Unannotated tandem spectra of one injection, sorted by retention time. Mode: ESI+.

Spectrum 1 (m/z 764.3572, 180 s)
764.360 [0.95], 762.396 [0.17], 761.818 [0.12], 761.329 [0.17], 711.338 [0.11], 692.839 [0.23], 582.249 [0.14], 579.312 [0.12], 563.269 [0.13], 508.248 [0.11], 489.215 [0.15], 456.206 [0.12], 449.204 [0.13], 435.268 [0.11], 432.176 [0.12], 385.251 [0.20], 327.199 [0.11], 314.171 [0.16], 300.119 [0.12], 261.127 [0.14], 260.124 [1.00], 215.139 [0.21].

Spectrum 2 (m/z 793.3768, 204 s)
793.376 [0.82], 680.283 [0.08], 675.347 [0.08], 674.338 [0.23], 673.333 [0.42], 670.352 [0.08], 434.198 [0.09], 428.214 [0.07], 416.222 [0.22], 415.221 [1.00], 364.757 [0.07], 341.181 [0.07], 327.203 [0.09], 314.181 [0.07], 284.127 [0.12], 245.109 [0.09], 244.126 [0.08], 243.136 [0.08], 229.158 [0.12], 228.137 [0.11], 185.096 [0.09], 155.080 [0.07].

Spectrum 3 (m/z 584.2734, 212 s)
584.272 [1.00], 541.244 [0.14], 540.241 [0.50], 513.186 [0.12], 472.191 [0.20], 471.188 [0.24], 427.164 [0.28], 284.105 [0.10], 261.200 [0.14], 251.134 [0.12], 245.113 [0.13], 244.167 [0.13], 244.132 [0.15], 240.080 [0.14], 229.154 [0.11], 203.102 [0.13], 197.151 [0.14], 197.128 [0.11], 187.074 [0.14], 120.079 [0.13], 110.073 [0.14], 86.095 [0.11].

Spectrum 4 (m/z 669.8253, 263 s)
669.822 [0.15], 663.322 [0.08], 661.300 [0.07], 612.816 [0.07], 569.473 [0.07], 482.731 [0.07], 474.279 [0.24], 473.273 [1.00], 470.267 [0.08], 463.251 [0.08], 453.327 [0.09], 440.134 [0.07], 427.490 [0.07], 383.228 [0.09], 341.177 [0.09], 308.143 [0.07], 244.129 [0.24], 229.154 [0.20], 224.950 [0.07], 181.094 [0.14], 147.076 [0.10], 116.072 [0.11].

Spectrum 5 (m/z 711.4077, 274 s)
637.831 [0.06], 583.334 [0.09], 497.325 [0.08], 496.316 [0.27], 476.294 [0.07], 475.790 [0.11], 472.248 [0.09], 428.215 [0.08], 397.249 [0.10], 346.189 [0.09], 345.185 [0.30], 344.183 [1.00], 328.172 [0.08], 326.208 [0.13], 298.177 [0.08], 251.159 [0.06], 247.129 [0.10], 245.114 [0.08], 230.114 [0.19], 229.157 [0.06], 227.102 [0.27], 101.073 [0.07].

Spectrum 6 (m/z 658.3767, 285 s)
584.312 [0.42], 583.323 [0.63], 576.917 [0.18], 560.896 [0.19], 524.317 [0.16], 488.285 [0.18], 474.283 [0.24], 455.263 [0.19], 424.732 [0.17], 366.890 [0.18], 360.207 [0.20], 246.117 [0.43], 245.114 [1.00], 243.899 [0.18], 230.116 [0.17], 229.154 [0.28], 227.098 [0.16], 188.102 [0.19], 188.068 [0.17], 174.132 [0.16], 173.126 [0.19], 101.072 [0.23].

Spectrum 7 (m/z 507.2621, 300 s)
505.334 [1.00], 504.983 [0.11], 414.265 [0.11], 413.036 [0.11], 405.691 [0.11], 401.817 [0.10], 396.721 [0.12], 380.951 [0.11], 375.978 [0.12], 371.037 [0.11], 370.214 [0.10], 362.101 [0.10], 358.663 [0.12], 340.985 [0.12], 290.126 [0.11], 285.126 [0.12], 232.105 [0.11], 184.116 [0.12], 163.055 [0.14], 141.021 [0.10], 139.073 [0.13], 132.100 [0.12].

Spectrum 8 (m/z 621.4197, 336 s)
621.422 [1.00], 514.980 [0.10], 491.947 [0.10], 485.023 [0.14], 442.268 [0.09], 439.989 [0.11], 426.020 [0.10], 400.093 [0.11], 367.961 [0.12], 330.986 [0.10], 311.022 [0.09], 301.052 [0.09], 297.167 [0.10], 290.136 [0.09], 284.100 [0.11], 213.159 [0.09], 209.932 [0.13], 176.068 [0.11], 135.029 [0.12], 135.008 [0.10], 131.003 [0.23], 116.003 [0.11].

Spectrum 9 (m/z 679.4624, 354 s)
679.460 [1.00], 622.797 [0.11], 615.023 [0.13], 560.967 [0.12], 555.317 [0.13], 539.083 [0.11], 504.210 [0.09], 498.002 [0.10], 479.043 [0.11], 468.977 [0.10], 429.980 [0.14], 426.044 [0.11], 389.237 [0.09], 328.031 [0.10], 308.126 [0.09], 223.043 [0.12], 170.082 [0.14], 166.982 [0.09], 118.961 [0.11], 117.089 [0.16], 108.985 [0.14], 104.053 [0.12].

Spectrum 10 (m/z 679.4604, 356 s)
679.462 [1.00], 602.999 [0.08], 593.324 [0.08], 587.923 [0.07], 565.132 [0.09], 499.023 [0.10], 484.165 [0.11], 464.523 [0.08], 443.000 [0.10], 439.322 [0.08], 435.248 [0.10], 413.258 [0.09], 381.809 [0.08], 380.063 [0.07], 376.884 [0.09], 356.989 [0.11], 277.080 [0.11], 274.090 [0.07], 237.972 [0.08], 169.015 [0.08], 147.851 [0.08], 131.003 [0.08].

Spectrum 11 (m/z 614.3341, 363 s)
582.716 [0.11], 526.526 [0.10], 453.203 [0.11], 432.210 [0.11], 423.239 [0.11], 399.911 [0.11], 381.037 [0.13], 347.959 [0.12], 313.268 [0.12], 312.264 [0.27], 311.259 [1.00], 288.112 [0.10], 286.076 [0.11], 262.001 [0.11], 228.997 [0.10], 220.037 [0.18], 183.066 [0.14], 146.039 [0.14], 140.065 [0.11], 123.121 [0.11], 95.946 [0.11], 86.099 [0.16].

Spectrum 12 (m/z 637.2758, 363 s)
502.057 [0.09], 474.955 [0.09], 465.202 [0.10], 463.069 [0.12], 420.284 [0.10], 313.264 [0.10], 312.284 [0.10], 312.261 [0.43], 311.261 [1.00], 310.297 [0.10], 234.979 [0.10], 230.057 [0.10], 229.055 [0.10], 219.207 [0.09], 205.162 [0.09], 177.093 [0.10], 175.038 [0.10], 155.014 [0.30], 149.135 [0.12], 131.006 [0.10], 129.884 [0.10], 126.106 [0.09].

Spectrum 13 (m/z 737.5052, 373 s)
737.503 [1.00], 697.927 [0.08], 682.328 [0.09], 682.193 [0.10], 587.995 [0.09], 575.624 [0.09], 537.939 [0.11], 459.242 [0.09], 437.211 [0.07], 400.272 [0.10], 395.312 [0.09], 357.248 [0.08], 334.158 [0.10], 332.159 [0.09], 311.944 [0.09], 287.103 [0.11], 264.138 [0.09], 219.080 [0.09], 198.174 [0.09], 184.081 [0.09], 149.014 [0.08], 134.996 [0.10].

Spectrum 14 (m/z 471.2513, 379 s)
447.177 [0.10], 432.224 [0.16], 431.338 [0.07], 431.218 [1.00], 429.235 [0.07], 413.263 [0.08], 413.209 [0.06], 378.035 [0.08], 370.953 [0.07], 351.242 [0.12], 346.387 [0.06], 314.996 [0.06], 311.292 [0.07], 311.256 [0.13], 285.694 [0.07], 237.074 [0.07], 204.988 [0.08], 195.000 [0.06], 184.988 [0.07], 176.998 [0.08], 146.000 [0.06], 143.106 [0.07].

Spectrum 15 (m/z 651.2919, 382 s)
617.994 [0.12], 615.072 [0.12], 584.663 [0.13], 535.158 [0.12], 339.928 [0.14], 333.947 [0.12], 327.061 [0.16], 326.351 [0.13], 326.278 [0.35], 326.061 [0.11], 325.274 [1.00], 298.120 [0.15], 291.000 [0.16], 247.054 [0.12], 234.977 [0.35], 229.044 [0.17], 220.952 [0.14], 219.833 [0.11], 178.174 [0.14], 173.016 [0.12], 155.011 [0.59], 95.086 [0.11].

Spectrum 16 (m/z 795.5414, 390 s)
795.539 [1.00], 792.392 [0.13], 788.363 [0.13], 768.882 [0.12], 735.754 [0.10], 721.940 [0.10], 709.914 [0.10], 680.091 [0.12], 649.114 [0.12], 615.214 [0.11], 601.486 [0.17], 515.051 [0.12], 369.174 [0.13], 296.006 [0.12], 293.998 [0.12], 284.957 [0.14], 172.172 [0.11], 166.980 [0.11], 165.982 [0.11], 154.936 [0.12], 131.005 [0.13], 129.101 [0.14].

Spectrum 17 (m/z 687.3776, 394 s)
685.432 [0.13], 684.312 [0.08], 647.039 [0.07], 597.353 [0.08], 595.321 [0.08], 549.489 [0.14], 533.246 [0.08], 532.814 [0.09], 517.051 [0.08], 413.258 [0.07], 411.205 [0.15], 410.199 [0.14], 409.190 [1.00], 365.307 [0.10], 353.161 [0.19], 336.156 [0.11], 335.150 [0.29], 323.160 [0.08], 317.139 [0.08], 278.120 [0.08], 208.055 [0.08], 169.018 [0.07].

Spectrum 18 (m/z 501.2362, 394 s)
454.228 [0.10], 411.126 [0.11], 410.189 [0.13], 409.190 [0.40], 385.117 [0.09], 375.157 [0.11], 354.159 [0.14], 353.163 [0.75], 336.160 [0.26], 335.155 [1.00], 333.337 [0.11], 320.082 [0.11], 318.140 [0.17], 317.145 [0.23], 303.156 [0.10], 263.127 [0.10], 263.088 [0.11], 224.875 [0.09], 180.105 [0.10], 131.008 [0.09], 112.991 [0.10], 82.986 [0.09].

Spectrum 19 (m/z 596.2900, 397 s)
536.230 [0.09], 535.247 [0.13], 510.249 [0.15], 504.247 [0.10], 463.215 [0.11], 462.194 [0.35], 461.197 [1.00], 443.181 [0.11], 407.186 [0.09], 404.819 [0.10], 357.132 [0.13], 337.112 [0.10], 301.048 [0.10], 298.117 [0.16], 294.200 [0.13], 263.131 [0.19], 254.008 [0.10], 210.963 [0.18], 191.059 [0.09], 137.964 [0.13], 129.099 [0.10], 109.103 [0.10].

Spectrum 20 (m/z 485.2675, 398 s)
479.199 [0.06], 470.276 [0.04], 463.212 [0.03], 462.207 [0.04], 461.213 [0.06], 459.998 [0.03], 446.234 [0.07], 445.233 [1.00], 441.300 [0.04], 437.183 [0.04], 427.224 [0.21], 365.266 [0.06], 343.162 [0.03], 326.277 [0.06], 325.277 [0.20], 272.025 [0.04], 263.276 [0.04], 235.989 [0.03], 233.170 [0.03], 145.997 [0.05], 121.104 [0.04], 118.087 [0.04].

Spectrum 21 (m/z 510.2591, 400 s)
508.342 [0.10], 490.319 [0.14], 467.226 [0.10], 450.215 [0.08], 449.207 [0.25], 416.417 [0.09], 397.109 [0.09], 359.089 [0.10], 331.193 [0.11], 326.273 [0.08], 258.109 [0.10], 241.045 [0.10], 185.073 [0.09], 184.075 [1.00], 167.980 [0.15], 162.047 [0.11], 124.998 [0.09], 124.940 [0.10], 124.111 [0.09], 105.110 [0.09], 104.109 [0.13], 91.053 [0.09].

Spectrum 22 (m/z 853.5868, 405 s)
853.593 [1.00], 762.986 [0.13], 720.234 [0.11], 623.344 [0.13], 598.303 [0.13], 592.932 [0.10], 560.995 [0.13], 552.496 [0.12], 519.334 [0.14], 482.562 [0.13], 474.257 [0.11], 394.925 [0.12], 367.264 [0.14], 311.011 [0.14], 238.773 [0.11], 214.191 [0.11], 206.056 [0.13], 205.124 [0.11], 165.013 [0.11], 164.985 [0.13], 151.015 [0.11], 131.003 [0.11].

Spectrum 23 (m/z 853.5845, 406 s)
853.583 [1.00], 778.050 [0.11], 763.063 [0.11], 683.290 [0.09], 683.108 [0.12], 650.144 [0.09], 644.918 [0.10], 619.968 [0.11], 559.179 [0.10], 528.923 [0.11], 515.124 [0.12], 459.729 [0.13], 408.037 [0.09], 401.900 [0.09], 388.191 [0.15], 332.029 [0.12], 187.109 [0.10], 175.038 [0.10], 161.099 [0.09], 158.808 [0.16], 149.128 [0.11], 130.998 [0.09].

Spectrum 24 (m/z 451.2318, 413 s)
451.230 [1.00], 419.183 [0.10], 395.134 [0.09], 377.007 [0.09], 344.968 [0.07], 322.859 [0.09], 320.905 [0.09], 319.017 [0.11], 313.268 [0.08], 285.189 [0.11], 275.791 [0.07], 265.898 [0.12], 246.989 [0.09], 225.998 [0.09], 222.130 [0.08], 215.160 [0.10], 201.132 [0.09], 197.104 [0.10], 158.048 [0.09], 136.079 [0.09], 134.109 [0.11], 123.125 [0.12].

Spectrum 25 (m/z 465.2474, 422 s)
465.247 [1.00], 408.157 [0.11], 385.299 [0.10], 371.156 [0.14], 354.084 [0.12], 330.917 [0.10], 325.031 [0.14], 319.969 [0.11], 316.193 [0.11], 292.960 [0.12], 278.903 [0.14], 268.996 [0.12], 267.151 [0.10], 242.916 [0.12], 229.077 [0.14], 220.175 [0.12], 205.167 [0.11], 192.956 [0.11], 160.960 [0.16], 160.930 [0.10], 124.943 [0.23], 123.116 [0.14].

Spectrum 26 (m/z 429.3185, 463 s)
429.319 [1.00], 408.948 [0.08], 401.194 [0.06], 369.216 [0.07], 327.069 [0.08], 324.329 [0.06], 312.299 [0.07], 309.272 [0.11], 309.201 [0.06], 280.952 [0.06], 259.016 [0.06], 242.278 [0.05], 195.088 [0.06], 185.129 [0.07], 184.945 [0.08], 146.056 [0.07], 132.102 [0.07], 122.101 [0.07], 99.047 [0.06], 97.098 [0.07], 84.085 [0.08], 78.028 [0.07].

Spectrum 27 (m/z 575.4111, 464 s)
575.413 [1.00], 553.921 [0.16], 482.106 [0.11], 461.532 [0.10], 453.953 [0.10], 408.277 [0.12], 408.056 [0.16], 407.907 [0.11], 390.865 [0.10], 390.303 [0.13], 343.230 [0.14], 336.024 [0.14], 315.984 [0.10], 304.167 [0.11], 302.152 [0.13], 293.981 [0.13], 247.095 [0.14], 244.872 [0.12], 242.795 [0.11], 202.991 [0.11], 194.021 [0.11], 189.093 [0.13].

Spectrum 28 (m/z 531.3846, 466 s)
531.385 [1.00], 509.225 [0.13], 476.215 [0.15], 474.286 [0.10], 446.009 [0.11], 441.181 [0.11], 438.182 [0.14], 405.206 [0.11], 359.898 [0.10], 341.208 [0.11], 302.184 [0.12], 280.981 [0.09], 275.164 [0.13], 233.160 [0.10], 229.999 [0.12], 226.964 [0.11], 176.062 [0.12], 164.931 [0.14], 138.065 [0.11], 133.980 [0.10], 105.069 [0.12], 96.088 [0.12].

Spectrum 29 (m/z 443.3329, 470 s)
443.332 [1.00], 441.674 [0.10], 441.403 [0.11], 440.415 [0.10], 340.321 [0.10], 340.111 [0.11], 317.126 [0.10], 309.005 [0.11], 284.271 [0.15], 283.261 [0.18], 280.109 [0.11], 279.158 [0.11], 199.146 [0.11], 195.205 [0.12], 195.085 [0.12], 193.160 [0.11], 187.078 [0.10], 167.023 [0.10], 147.083 [0.11], 113.003 [0.10], 106.039 [0.10], 84.080 [0.11].

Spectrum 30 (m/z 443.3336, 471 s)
443.336 [1.00], 441.256 [0.08], 440.415 [0.13], 341.326 [0.17], 340.320 [0.08], 321.246 [0.08], 313.080 [0.10], 301.296 [0.08], 300.290 [0.09], 283.995 [0.07], 283.268 [0.09], 279.169 [0.08], 279.072 [0.07], 243.046 [0.11], 235.104 [0.07], 228.142 [0.10], 216.966 [0.10], 208.127 [0.09], 200.166 [0.09], 197.078 [0.09], 181.117 [0.09], 138.130 [0.08].

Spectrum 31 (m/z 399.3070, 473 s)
399.307 [1.00], 397.238 [0.10], 394.335 [0.06], 353.373 [0.06], 344.136 [0.05], 343.219 [0.08], 339.084 [0.10], 337.198 [0.10], 333.202 [0.06], 303.297 [0.07], 297.292 [0.08], 297.241 [0.10], 296.296 [0.09], 258.939 [0.12], 230.059 [0.11], 198.941 [0.11], 176.059 [0.10], 159.882 [0.10], 140.955 [0.13], 135.001 [0.09], 133.099 [0.08], 132.099 [0.08].

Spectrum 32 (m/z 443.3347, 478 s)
443.333 [1.00], 441.462 [0.07], 441.228 [0.11], 440.476 [0.10], 427.132 [0.08], 425.007 [0.09], 353.247 [0.11], 352.254 [0.08], 345.710 [0.07], 326.057 [0.09], 312.872 [0.11], 309.051 [0.08], 300.293 [0.09], 283.282 [0.08], 279.132 [0.10], 226.937 [0.10], 201.067 [0.09], 194.068 [0.12], 147.117 [0.11], 142.945 [0.12], 132.100 [0.10], 87.044 [0.13].

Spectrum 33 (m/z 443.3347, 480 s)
443.335 [1.00], 418.015 [0.09], 399.238 [0.09], 380.035 [0.08], 367.027 [0.11], 345.196 [0.10], 340.323 [0.09], 314.978 [0.08], 310.205 [0.09], 295.069 [0.11], 283.309 [0.10], 283.259 [0.08], 245.009 [0.08], 209.166 [0.10], 209.120 [0.09], 176.062 [0.09], 162.050 [0.11], 140.139 [0.09], 123.081 [0.09], 120.992 [0.10], 102.091 [0.09], 85.995 [0.08].

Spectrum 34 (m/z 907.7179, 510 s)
902.986 [0.06], 718.042 [0.06], 663.450 [0.07], 485.837 [0.06], 468.383 [0.06], 468.219 [0.06], 467.369 [0.14], 466.357 [0.24], 465.353 [1.00], 465.273 [0.06], 463.358 [0.07], 463.256 [0.06], 424.871 [0.06], 270.008 [0.06], 265.934 [0.06], 248.908 [0.06], 244.129 [0.06], 242.284 [0.11], 210.019 [0.08], 175.130 [0.08], 150.977 [0.06], 149.021 [0.06].

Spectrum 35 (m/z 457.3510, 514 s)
457.352 [1.00], 455.260 [0.10], 438.364 [0.06], 413.327 [0.11], 413.260 [0.12], 404.243 [0.13], 391.165 [0.07], 369.347 [0.10], 361.054 [0.14], 351.158 [0.09], 340.111 [0.11], 309.156 [0.11], 299.117 [0.13], 295.227 [0.09], 277.219 [0.11], 273.259 [0.10], 263.199 [0.10], 185.113 [0.08], 119.050 [0.11], 113.099 [0.12].

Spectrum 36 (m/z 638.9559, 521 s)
637.362 [0.13], 637.305 [1.00], 582.247 [0.41], 581.244 [0.58], 525.191 [0.14], 522.968 [0.11], 445.099 [0.12], 389.252 [0.23], 382.298 [0.12], 332.180 [0.11], 331.199 [0.10], 305.246 [0.11], 290.935 [0.12], 273.699 [0.11], 233.172 [0.10], 186.129 [0.12], 175.132 [0.12], 175.037 [0.11], 172.102 [0.11], 159.174 [0.12], 158.984 [0.13], 147.115 [0.11].

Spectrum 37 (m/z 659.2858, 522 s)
659.289 [1.00], 584.496 [0.08], 582.247 [0.11], 551.329 [0.29], 535.333 [0.08], 530.249 [0.08], 527.296 [0.08], 510.469 [0.08], 495.267 [0.52], 482.321 [0.09], 477.266 [0.10], 439.204 [0.19], 434.738 [0.10], 396.217 [0.10], 393.094 [0.07], 383.139 [0.10], 307.867 [0.09], 300.813 [0.08], 246.842 [0.09], 209.181 [0.09], 161.028 [0.11], 136.068 [0.09].

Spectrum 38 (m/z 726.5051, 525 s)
726.501 [0.14], 723.433 [0.07], 691.990 [0.08], 689.237 [0.07], 687.460 [0.08], 687.423 [0.13], 686.436 [0.45], 685.438 [1.00], 665.469 [0.11], 663.537 [0.07], 607.398 [0.15], 589.524 [0.11], 586.494 [0.10], 563.497 [0.11], 481.575 [0.07], 427.231 [0.08], 284.981 [0.07], 210.019 [0.07], 169.103 [0.07], 164.010 [0.15], 109.101 [0.07], 101.059 [0.07].

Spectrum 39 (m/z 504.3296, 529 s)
504.330 [1.00], 445.306 [0.17], 444.312 [0.29], 442.283 [0.15], 414.281 [0.10], 392.206 [0.19], 358.365 [0.12], 334.914 [0.11], 332.184 [0.27], 320.140 [0.11], 254.140 [0.12], 252.126 [0.14], 251.086 [0.11], 249.108 [0.11], 236.126 [0.22], 218.124 [0.20], 208.133 [0.47], 206.136 [0.11], 193.124 [0.10], 190.126 [0.17], 167.108 [0.10], 92.059 [0.10].

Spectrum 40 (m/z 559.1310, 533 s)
559.133 [1.00], 557.541 [0.12], 522.864 [0.13], 514.998 [0.13], 465.269 [0.11], 456.890 [0.14], 449.295 [0.12], 427.248 [0.11], 413.274 [0.12], 401.315 [0.12], 371.099 [0.14], 359.122 [0.12], 359.081 [0.12], 358.072 [0.11], 305.737 [0.13], 243.850 [0.12], 233.191 [0.12], 228.113 [0.17], 224.063 [0.11], 172.029 [0.12], 134.102 [0.13], 101.097 [0.14].

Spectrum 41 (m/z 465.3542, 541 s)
465.353 [1.00], 447.235 [0.07], 441.987 [0.10], 408.369 [0.07], 354.238 [0.09], 353.234 [0.12], 352.857 [0.06], 350.148 [0.07], 331.144 [0.08], 307.232 [0.07], 299.040 [0.06], 281.141 [0.09], 275.121 [0.07], 236.156 [0.09], 198.045 [0.07], 197.131 [0.11], 192.104 [0.06], 171.083 [0.07], 167.082 [0.10], 149.096 [0.07], 149.021 [0.08], 129.958 [0.07].

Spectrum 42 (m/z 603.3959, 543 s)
603.399 [1.00], 544.369 [0.22], 543.378 [0.39], 543.007 [0.17], 539.377 [0.16], 522.400 [0.18], 522.176 [0.17], 465.355 [0.21], 431.241 [0.15], 381.262 [0.17], 327.238 [0.16], 317.916 [0.20], 308.145 [0.18], 281.104 [0.15], 269.149 [0.15], 264.170 [0.17], 252.126 [0.16], 243.173 [0.16], 223.143 [0.24], 215.953 [0.16], 206.138 [0.19], 85.028 [0.16].

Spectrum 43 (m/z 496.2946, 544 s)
496.293 [1.00], 494.547 [0.06], 493.539 [0.05], 493.389 [0.07], 462.275 [0.06], 442.208 [0.08], 427.320 [0.09], 393.341 [0.05], 362.152 [0.06], 357.147 [0.08], 313.223 [0.06], 289.221 [0.07], 286.348 [0.06], 252.082 [0.07], 235.113 [0.05], 215.090 [0.07], 191.872 [0.05], 179.031 [0.08], 176.062 [0.06], 119.999 [0.08], 115.054 [0.06], 109.105 [0.08].

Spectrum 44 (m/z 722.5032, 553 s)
720.560 [0.05], 686.444 [0.10], 685.534 [0.07], 685.439 [1.00], 671.335 [0.05], 625.401 [0.05], 607.393 [0.10], 579.537 [0.10], 578.518 [0.07], 577.518 [0.10], 551.328 [0.11], 495.298 [0.05], 390.855 [0.05], 247.245 [0.05], 242.848 [0.05], 239.237 [0.06], 195.064 [0.05], 193.087 [0.05], 185.893 [0.06], 129.101 [0.05], 120.967 [0.07], 83.088 [0.06].

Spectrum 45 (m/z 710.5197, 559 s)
708.454 [0.15], 665.465 [0.24], 664.460 [0.57], 663.457 [0.69], 609.400 [0.15], 608.394 [0.66], 607.471 [0.19], 607.393 [0.55], 597.573 [0.17], 564.522 [0.16], 552.330 [0.23], 551.397 [0.26], 551.332 [1.00], 544.182 [0.17], 496.271 [0.28], 495.266 [0.42], 439.202 [0.17], 429.173 [0.17], 420.796 [0.16], 248.854 [0.16], 176.064 [0.16], 111.116 [0.16].

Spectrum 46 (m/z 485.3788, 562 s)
485.380 [1.00], 482.211 [0.06], 470.462 [0.13], 443.284 [0.09], 441.381 [0.11], 379.113 [0.11], 365.227 [0.10], 352.186 [0.08], 327.969 [0.08], 302.958 [0.09], 255.149 [0.11], 244.840 [0.10], 243.942 [0.08], 237.135 [0.06], 222.129 [0.12], 219.179 [0.11], 184.889 [0.18], 179.175 [0.12], 143.101 [0.13], 95.083 [0.14], 58.975 [0.11].

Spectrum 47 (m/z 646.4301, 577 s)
646.428 [1.00], 644.409 [0.09], 621.988 [0.08], 587.411 [0.08], 586.399 [0.22], 534.306 [0.25], 526.389 [0.09], 475.287 [0.09], 474.280 [0.17], 472.264 [0.06], 403.224 [0.07], 403.196 [0.10], 362.148 [0.06], 295.910 [0.07], 280.156 [0.11], 262.146 [0.11], 249.083 [0.07], 234.149 [0.17], 223.099 [0.11], 179.000 [0.07], 113.139 [0.09], 96.076 [0.08].

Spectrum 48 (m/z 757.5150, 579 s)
757.513 [1.00], 755.536 [0.66], 686.429 [0.40], 664.510 [0.24], 641.635 [0.23], 572.899 [0.23], 429.164 [0.35], 389.260 [0.23], 360.260 [0.30], 337.173 [0.25], 302.218 [0.28], 258.162 [0.24], 233.174 [0.33], 229.198 [0.25], 227.126 [0.26], 215.163 [0.31], 186.120 [0.28], 175.133 [0.23], 169.199 [0.23], 157.104 [0.23], 156.102 [0.33], 117.096 [0.23].

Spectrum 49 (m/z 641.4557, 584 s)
641.446 [0.36], 587.412 [0.10], 582.430 [0.10], 581.424 [0.12], 538.558 [0.11], 529.343 [0.11], 478.321 [0.22], 477.321 [1.00], 472.276 [0.17], 342.186 [0.11], 317.193 [0.15], 308.199 [0.10], 298.170 [0.14], 281.150 [0.11], 280.154 [0.20], 278.136 [0.17], 262.147 [0.15], 260.135 [0.17], 233.801 [0.11], 232.128 [0.10], 205.168 [0.12], 131.087 [0.10].

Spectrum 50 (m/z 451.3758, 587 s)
451.376 [0.23], 449.190 [0.12], 435.198 [0.12], 414.270 [0.18], 413.267 [1.00], 412.317 [0.11], 367.203 [0.11], 301.145 [0.18], 286.864 [0.11], 234.097 [0.11], 210.112 [0.21], 189.021 [0.21], 183.125 [0.11], 166.121 [0.14], 164.104 [0.16], 163.078 [0.11], 155.107 [0.11], 150.093 [0.30], 137.116 [0.13], 136.110 [0.25], 134.093 [0.10], 119.083 [0.15].

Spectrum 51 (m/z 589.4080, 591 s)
551.312 [0.06], 543.469 [0.05], 497.282 [0.08], 434.302 [0.05], 416.286 [0.06], 414.267 [0.07], 413.957 [0.06], 413.358 [0.06], 413.268 [0.05], 397.829 [0.05], 360.211 [0.07], 301.141 [0.05], 279.129 [0.06], 259.122 [0.05], 231.207 [0.06], 226.126 [0.11], 200.133 [0.22], 199.131 [1.00], 199.092 [0.05], 196.950 [0.06], 195.108 [0.06], 190.128 [0.07].

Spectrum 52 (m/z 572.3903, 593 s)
572.391 [1.00], 532.332 [0.11], 527.357 [0.22], 516.378 [0.12], 463.280 [0.11], 461.271 [0.13], 400.241 [0.17], 327.166 [0.11], 325.266 [0.11], 266.140 [0.29], 248.126 [0.29], 241.085 [0.12], 229.143 [0.13], 223.066 [0.12], 205.115 [0.14], 202.122 [0.14], 196.970 [0.12], 193.119 [0.11], 174.126 [0.11], 125.853 [0.12], 119.056 [0.14], 115.088 [0.15].

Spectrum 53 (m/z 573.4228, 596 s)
573.422 [1.00], 515.401 [0.09], 462.299 [0.12], 461.296 [0.29], 460.268 [0.16], 360.227 [0.12], 359.235 [0.13], 349.168 [0.13], 332.227 [0.09], 331.233 [0.10], 299.228 [0.09], 288.120 [0.08], 266.137 [0.11], 248.133 [0.10], 248.087 [0.13], 247.108 [0.11], 239.056 [0.14], 234.007 [0.08], 195.060 [0.09], 193.119 [0.08], 119.045 [0.09], 77.086 [0.09].

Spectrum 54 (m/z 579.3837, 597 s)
579.386 [1.00], 577.455 [0.12], 577.368 [0.19], 546.245 [0.15], 539.403 [0.13], 536.504 [0.13], 467.250 [0.18], 465.271 [0.22], 413.266 [0.13], 393.321 [0.13], 384.216 [0.13], 383.289 [0.15], 324.894 [0.14], 282.810 [0.12], 218.885 [0.12], 209.077 [0.16], 175.069 [0.15], 175.035 [0.17], 160.113 [0.15], 149.093 [0.12], 82.063 [0.13], 80.949 [0.15].

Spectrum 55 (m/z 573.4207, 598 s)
573.418 [1.00], 514.364 [0.10], 482.948 [0.10], 462.297 [0.15], 462.268 [0.15], 461.293 [0.19], 377.246 [0.11], 360.209 [0.09], 359.229 [0.19], 349.171 [0.11], 332.221 [0.09], 257.156 [0.11], 248.129 [0.13], 241.068 [0.09], 233.160 [0.09], 222.037 [0.10], 221.044 [0.15], 220.169 [0.12], 202.080 [0.10], 133.115 [0.11], 125.966 [0.10], 95.100 [0.09].

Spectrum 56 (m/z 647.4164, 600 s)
647.416 [1.00], 645.646 [0.15], 645.488 [0.49], 588.389 [0.12], 587.394 [0.27], 549.496 [0.12], 538.337 [0.19], 535.276 [0.13], 446.722 [0.12], 428.243 [0.13], 392.236 [0.11], 355.973 [0.12], 344.204 [0.13], 281.135 [0.24], 263.131 [0.17], 254.136 [0.11], 247.089 [0.11], 237.130 [0.13], 235.130 [0.26], 222.130 [0.11], 201.127 [0.12], 95.087 [0.12].

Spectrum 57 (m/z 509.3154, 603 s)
509.317 [1.00], 507.355 [0.12], 507.324 [0.24], 469.299 [0.14], 465.379 [0.12], 424.801 [0.12], 417.856 [0.12], 399.277 [0.11], 376.197 [0.14], 354.143 [0.16], 309.117 [0.11], 287.143 [0.12], 281.228 [0.13], 265.059 [0.14], 257.272 [0.11], 256.195 [0.13], 202.100 [0.12], 177.106 [0.14], 176.044 [0.11], 166.094 [0.15], 155.090 [0.14], 70.886 [0.12].

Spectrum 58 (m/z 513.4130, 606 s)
513.413 [1.00], 510.323 [0.04], 505.228 [0.03], 494.084 [0.04], 483.269 [0.03], 457.294 [0.04], 415.808 [0.03], 402.211 [0.04], 381.670 [0.03], 381.374 [0.03], 381.312 [0.03], 379.777 [0.03], 321.308 [0.03], 283.259 [0.04], 251.048 [0.03], 238.116 [0.04], 216.136 [0.04], 205.195 [0.03], 184.885 [0.04], 120.085 [0.03], 108.055 [0.04], 87.100 [0.05].

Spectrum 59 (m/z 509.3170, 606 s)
509.316 [1.00], 507.323 [0.49], 407.355 [0.39], 384.327 [0.39], 374.153 [0.35], 318.921 [0.70], 318.793 [0.39], 314.305 [0.37], 302.098 [0.36], 297.313 [0.35], 282.280 [0.34], 184.885 [0.39], 181.041 [0.41], 161.079 [0.33], 149.024 [0.36], 148.125 [0.43], 134.090 [0.37], 134.031 [0.37], 130.051 [0.38], 113.059 [0.43], 86.001 [0.40], 81.071 [0.34].

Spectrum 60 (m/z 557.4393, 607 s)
557.442 [1.00], 555.367 [0.11], 551.071 [0.08], 537.354 [0.13], 513.361 [0.10], 512.488 [0.08], 496.347 [0.09], 470.394 [0.09], 447.286 [0.08], 425.203 [0.11], 423.377 [0.09], 364.237 [0.08], 311.292 [0.09], 301.124 [0.09], 259.115 [0.09], 232.117 [0.10], 213.095 [0.09], 149.135 [0.10], 149.084 [0.09], 117.091 [0.09], 89.058 [0.11], 87.046 [0.12].

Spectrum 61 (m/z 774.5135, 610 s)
774.514 [1.00], 772.492 [0.15], 717.446 [0.09], 715.497 [0.12], 714.485 [0.10], 682.152 [0.09], 662.411 [0.08], 524.358 [0.09], 428.394 [0.08], 371.103 [0.08], 370.193 [0.08], 342.178 [0.08], 334.191 [0.15], 334.161 [0.10], 314.215 [0.09], 306.177 [0.08], 295.115 [0.10], 288.155 [0.13], 219.130 [0.08], 217.177 [0.08], 109.064 [0.08], 87.042 [0.07].

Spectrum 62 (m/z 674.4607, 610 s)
674.461 [1.00], 672.437 [0.13], 671.436 [0.11], 649.581 [0.11], 556.052 [0.11], 477.321 [0.14], 422.254 [0.17], 421.259 [0.23], 420.292 [0.12], 392.333 [0.12], 390.296 [0.11], 355.961 [0.11], 336.220 [0.12], 335.224 [0.29], 295.136 [0.17], 294.132 [0.40], 251.130 [0.11], 234.087 [0.11], 221.156 [0.12], 209.075 [0.11], 188.105 [0.12], 184.885 [0.11].

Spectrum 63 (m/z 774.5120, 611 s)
774.510 [1.00], 772.489 [0.28], 770.996 [0.08], 714.636 [0.06], 714.497 [0.09], 602.372 [0.06], 432.249 [0.05], 421.255 [0.06], 408.239 [0.07], 394.245 [0.06], 352.171 [0.06], 334.161 [0.09], 332.223 [0.06], 332.151 [0.05], 295.118 [0.09], 278.116 [0.06], 277.107 [0.07], 254.103 [0.06], 243.176 [0.06], 227.806 [0.06], 117.093 [0.06], 99.084 [0.06].

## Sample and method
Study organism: Homo sapiens
Acquired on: maXis
Preparation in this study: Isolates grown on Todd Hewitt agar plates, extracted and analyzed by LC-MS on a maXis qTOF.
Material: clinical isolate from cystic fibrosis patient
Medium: Todd Hewitt agar
Dataset: CF Strains Todd Hewitt Agar
Accession: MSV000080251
